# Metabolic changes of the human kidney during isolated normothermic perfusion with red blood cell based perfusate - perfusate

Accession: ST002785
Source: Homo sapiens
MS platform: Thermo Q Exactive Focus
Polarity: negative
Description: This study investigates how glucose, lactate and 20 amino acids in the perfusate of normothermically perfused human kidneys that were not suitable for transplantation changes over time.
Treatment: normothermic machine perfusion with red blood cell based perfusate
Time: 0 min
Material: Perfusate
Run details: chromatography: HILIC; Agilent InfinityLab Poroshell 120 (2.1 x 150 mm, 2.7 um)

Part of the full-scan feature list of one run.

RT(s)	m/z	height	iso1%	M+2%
913	119.001	5.3e4	-	-
913	119.070	5.3e4	-	-
914	125.900	4.5e4	-	-
915	143.071	8.4e4	-	-
915	118.999	4.6e4	-	-
916	175.017	1.9e5	-	-
916	119.069	5.6e4	-	-
916	191.055	3.0e4	-	-
916	174.897	8.7e4	-	-
916	125.900	3.3e4	-	-
916	196.903	4.1e4	-	-
918	175.015	7.6e4	-	-
918	76.970	5.3e4	-	-
919	125.900	3.7e4	-	-
921	196.903	3.7e4	-	-
922	76.970	6.4e4	-	-
923	96.977	8.1e4	-	-
924	92.034	2.4e5	-	-
924	196.903	4.6e4	-	-
924	583.974	5.9e4	-	-
924	125.900	4.1e4	-	-
925	119.070	5.1e4	-	-
926	125.900	3.8e4	-	-
927	78.958	2.0e5	-	-
927	175.018	1.8e5	-	-
927	76.970	6.8e4	-	-
928	96.977	7.4e4	-	-
928	156.895	3.0e4	-	-
928	125.900	3.6e4	-	-
928	179.056	2.9e4	-	-
929	136.991	6.8e4	-	-
930	84.009	5.2e4	-	-
930	74.033	4.2e4	-	-
930	125.900	3.3e4	-	-
931	96.977	9.4e4	-	-
932	78.958	1.8e5	-	-
932	130.060	3.7e4	-	-
933	174.893	1.4e5	-	-
934	174.894	1.8e5	-	-
934	175.020	1.5e5	-	-
